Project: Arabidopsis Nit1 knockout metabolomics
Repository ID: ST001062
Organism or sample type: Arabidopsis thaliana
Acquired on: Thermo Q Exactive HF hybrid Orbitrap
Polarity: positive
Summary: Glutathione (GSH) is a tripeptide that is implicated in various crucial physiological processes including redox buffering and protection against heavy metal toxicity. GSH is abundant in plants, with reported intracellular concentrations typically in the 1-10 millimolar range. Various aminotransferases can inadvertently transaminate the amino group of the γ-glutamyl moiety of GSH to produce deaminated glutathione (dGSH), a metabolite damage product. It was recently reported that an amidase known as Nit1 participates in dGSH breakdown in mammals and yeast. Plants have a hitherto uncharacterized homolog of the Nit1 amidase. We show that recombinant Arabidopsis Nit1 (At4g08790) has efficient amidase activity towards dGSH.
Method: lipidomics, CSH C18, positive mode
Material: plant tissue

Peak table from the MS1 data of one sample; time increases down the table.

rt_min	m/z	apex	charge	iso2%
7.57	214.102	1.4e6	-	-
7.58	878.707	9.5e5	1	9
7.58	744.594	7.0e5	1	-
7.58	856.726	6.8e5	1	-
7.58	325.221	5.3e5	-	-
7.59	214.100	1.0e6	-	-
7.60	747.682	1.2e6	1	25
7.60	805.684	9.2e5	1	23
7.60	214.074	6.3e5	-	-
7.60	436.343	6.1e5	-	-
7.61	780.630	1.7e6	1	-
7.61	163.133	1.7e6	1	-
7.61	684.651	1.3e6	1	13
7.61	706.634	1.0e6	1	-
7.61	785.586	7.1e5	1	-
7.61	696.652	5.0e5	1	-
7.62	413.267	1.5e6	1	-
7.62	697.576	7.7e5	1	-
7.62	682.614	5.9e5	1	14
7.63	847.644	2.8e6	1	20
7.63	692.620	9.3e5	1	17
7.63	854.664	9.2e5	1	15
7.63	671.560	9.1e5	1	-
7.64	666.605	1.2e6	1	-
7.64	413.802	1.1e6	2	-
7.65	214.102	1.3e6	-	-
7.65	159.031	9.1e5	-	-
7.65	160.023	5.1e5	-	-
7.66	842.688	3.9e6	1	19
7.66	822.623	2.8e6	1	21
7.66	1030.644	6.8e5	1	-
7.66	653.588	6.1e5	1	-
7.67	732.667	4.5e6	-	-
7.67	131.163	2.1e6	-	-
7.67	831.658	1.4e6	-	-
7.67	859.644	1.1e6	1	22
7.67	425.379	1.0e6	1	-
7.67	716.641	9.5e5	1	-
7.67	1000.759	8.8e5	1	28
7.67	670.615	8.6e5	1	-
7.67	383.368	8.4e5	1	-
7.67	899.607	7.8e5	-	-
7.67	826.598	7.8e5	1	-
7.67	900.609	7.2e5	1	-
7.67	407.368	6.9e5	-	-
7.67	635.577	5.8e5	1	-
7.67	549.489	5.6e5	1	-
7.68	397.384	6.0e5	1	-
7.68	795.677	5.0e5	1	-
7.69	850.632	5.3e6	1	17
7.69	151.076	3.4e6	1	-
7.69	733.671	2.4e6	1	-
7.69	854.691	2.4e6	1	-
7.69	236.168	2.3e6	1	-
7.69	192.163	2.1e6	2	-
7.69	192.169	1.3e6	2	-
7.69	192.414	1.2e6	-	-
7.69	192.420	7.4e5	-	-
7.69	772.274	7.4e5	3	-
7.69	773.276	6.1e5	1	25
7.69	191.107	5.9e5	-	-
7.70	886.736	3.0e6	1	17
7.70	522.562	2.4e6	1	7
7.70	789.595	1.8e6	1	25
7.70	766.653	1.7e6	1	-
7.70	816.724	1.0e6	1	11
7.70	750.631	7.9e5	-	-
7.70	769.490	7.6e5	1	-
7.70	872.618	6.4e5	-	-
7.70	194.121	5.2e5	-	-
7.71	908.718	3.0e6	1	18
7.72	892.245	1.1e6	-	-
7.72	893.246	1.0e6	-	-
7.72	894.245	9.2e5	1	20
7.72	882.029	5.9e5	2	-
7.73	448.841	8.5e5	2	-
7.74	630.599	3.0e6	1	13
7.74	162.149	7.3e5	-	-
7.75	653.564	2.2e6	1	12
7.75	749.624	7.4e5	-	-
7.75	883.032	6.2e5	2	-
7.76	633.544	1.8e6	1	11
7.76	209.081	1.0e6	1	-
7.76	191.071	9.7e5	1	-
7.76	628.589	8.4e5	1	-
7.76	593.552	5.5e5	1	-
7.76	800.730	1.5e6	1	20
7.76	805.684	1.2e6	1	16
7.76	436.343	6.6e5	-	-
7.77	159.011	8.9e5	-	-
7.77	646.593	6.4e5	1	-
7.77	226.952	5.3e5	-	-
7.78	821.628	6.0e5	-	-
7.79	784.550	3.2e6	1	15
7.80	392.779	8.3e5	2	-
7.80	789.617	6.0e5	1	22
7.80	722.646	5.5e5	1	12
7.81	214.102	1.3e6	-	-
7.82	214.080	1.4e6	-	-
7.82	236.074	1.1e6	-	-
7.82	835.644	2.2e6	1	18
7.82	395.368	8.5e5	-	-
7.83	830.689	2.1e6	1	18
7.83	775.680	1.8e6	1	12
7.83	770.725	9.2e5	-	-
7.85	787.601	5.5e5	1	-
7.85	397.384	4.0e6	1	-
7.85	690.639	2.5e6	1	-
7.85	782.646	2.4e6	1	-
7.85	694.673	5.8e5	1	-
7.85	771.728	5.6e5	1	-
7.85	706.672	5.4e5	1	-
7.86	1002.776	9.9e5	-	-
7.88	669.660	4.5e6	1	-
7.88	710.667	4.1e6	1	13
7.88	680.657	2.1e6	1	10
7.88	813.623	1.8e6	1	13
7.88	595.473	1.4e6	1	-
7.88	854.665	1.3e6	1	-
7.88	597.489	1.3e6	1	-
7.88	747.608	1.0e6	1	-
7.88	586.593	9.7e5	1	-
7.88	409.384	9.3e5	1	-
7.88	575.505	7.6e5	-	-
7.88	632.599	7.5e5	-	-
7.88	1003.779	7.3e5	-	-
7.88	1032.842	6.3e5	1	-
7.88	702.638	6.2e5	1	-
7.88	551.556	5.3e5	1	-
7.88	765.619	5.3e5	1	-
7.88	715.641	5.1e5	1	-
7.89	813.572	5.5e5	1	-
7.91	896.674	6.6e5	-	-
7.92	784.662	1.9e6	1	19
7.92	907.345	2.1e6	1	46
7.92	732.648	1.8e6	1	-
7.92	976.337	7.1e5	-	-
7.93	226.561	3.0e6	1	-
7.93	933.273	2.9e6	1	65
7.93	957.273	2.8e6	1	92
7.93	226.811	2.7e6	2	-
7.93	227.061	2.5e6	2	-
7.93	907.367	2.0e6	1	49
7.93	226.568	1.8e6	-	-
7.93	226.818	1.7e6	2	-
7.93	907.155	1.5e6	-	-
7.93	227.068	1.4e6	2	-
7.93	908.153	1.4e6	1	-
7.93	892.240	1.2e6	1	36
7.93	891.239	1.1e6	-	-
7.93	226.952	5.5e5	-	-
7.94	789.618	1.2e6	1	-
7.94	191.071	9.0e5	-	-
7.94	977.341	8.0e5	1	45
7.96	747.682	5.1e5	1	-
7.98	413.267	2.0e6	1	-
7.98	842.665	8.3e5	1	-
7.98	1035.749	6.7e5	1	-
7.98	325.221	5.3e5	-	-
7.99	636.573	1.2e6	1	20
8.00	922.734	2.7e6	1	18
8.01	878.521	6.6e5	2	-
8.01	558.559	6.3e5	1	-
8.03	900.752	2.3e6	1	-
8.03	623.682	1.6e6	1	10
8.03	867.649	7.5e5	1	-
8.04	862.694	1.9e6	1	20
8.04	784.662	1.9e6	1	19
8.04	350.255	7.8e5	1	-
8.04	705.519	6.4e5	1	-
8.05	1022.789	5.8e5	1	-
8.05	160.023	7.0e5	-	-
8.06	214.080	1.8e6	-	-
8.06	214.078	1.8e6	-	-
8.06	216.095	1.1e6	-	-
8.06	214.074	6.3e5	-	-
8.06	144.175	6.0e5	-	-
8.07	884.735	5.9e5	1	-
8.07	197.081	5.7e5	-	-
8.07	383.368	3.5e6	1	4
8.07	670.637	3.4e6	1	11
8.07	819.627	2.1e6	1	19
8.07	910.751	1.5e6	1	22
8.07	160.648	1.5e6	-	-
8.07	823.644	1.2e6	1	-
8.07	883.038	1.1e6	2	-
8.07	156.113	1.0e6	-	-
8.07	160.652	1.0e6	-	-
8.07	715.547	9.9e5	-	-
8.07	151.889	9.4e5	-	-
8.07	668.620	8.2e5	-	-
8.07	160.899	7.0e5	-	-
8.07	151.893	5.8e5	-	-
8.08	663.534	2.2e6	1	15
8.08	669.617	1.2e6	-	-
8.10	830.689	3.6e6	1	19
8.10	694.636	1.8e6	1	17
8.10	395.368	1.2e6	1	-
8.10	844.705	9.9e5	1	-
8.10	423.399	7.3e5	1	-
